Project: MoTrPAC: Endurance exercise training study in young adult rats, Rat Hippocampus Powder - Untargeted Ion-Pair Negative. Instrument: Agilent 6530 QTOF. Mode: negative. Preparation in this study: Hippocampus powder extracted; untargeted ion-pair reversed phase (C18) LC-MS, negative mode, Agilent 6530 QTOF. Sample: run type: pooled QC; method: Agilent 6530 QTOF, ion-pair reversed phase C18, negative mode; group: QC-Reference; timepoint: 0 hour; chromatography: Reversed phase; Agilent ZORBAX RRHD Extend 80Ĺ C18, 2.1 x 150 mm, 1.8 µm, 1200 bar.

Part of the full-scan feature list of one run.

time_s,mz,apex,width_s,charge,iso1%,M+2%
1012,633.044,6.7e2,6,-,-,-
1012,923.572,6.3e2,18,-,-,-
1012,990.989,6.2e2,10,-,-,-
1012,910.644,6.0e2,7,-,-,-
1013,766.559,1.7e3,26,-,-,-
1013,662.352,1.6e3,8,-,-,-
1013,775.589,1.2e3,28,-,-,-
1013,484.276,1.1e3,21,-,-,-
1013,879.520,9.5e2,10,-,-,-
1013,745.623,8.6e2,24,-,-,-
1013,491.323,8.3e2,28,-,-,-
1013,1050.483,8.3e2,27,-,-,-
1013,822.501,7.3e2,17,-,-,-
1013,797.550,7.1e2,9,-,-,-
1013,554.352,6.7e2,5,-,-,-
1013,1098.485,6.3e2,13,-,-,-
1014,1076.498,1.2e3,30,-,-,-
1014,706.551,1.0e3,25,-,-,-
1014,832.307,1.0e3,9,-,-,-
1014,992.523,6.9e2,30,-,-,-
1014,474.977,6.4e2,18,-,-,-
1015,782.553,1.0e3,29,-,-,-
1015,851.642,7.2e2,10,-,-,-
1016,878.556,1.6e3,16,-,-,-
1016,817.575,1.2e3,23,-,-,-
1016,610.411,1.1e3,13,-,-,-
1016,863.578,1.0e3,16,-,-,-
1016,852.497,9.3e2,18,-,-,-
1016,1101.716,8.8e2,9,-,-,-
1016,920.499,8.3e2,33,-,-,-
1016,1017.608,8.0e2,8,-,-,-
1016,559.955,6.1e2,40,-,-,-
1016,726.621,6.0e2,8,-,-,-
1017,870.567,2.3e3,7,-,-,-
1017,613.384,1.8e3,8,-,-,-
1017,851.538,1.0e3,35,-,-,-
1017,595.995,9.2e2,10,-,-,-
1017,904.550,7.9e2,10,-,-,-
1017,832.663,7.6e2,13,-,-,-
1018,327.196,1.1e3,45,-,-,-
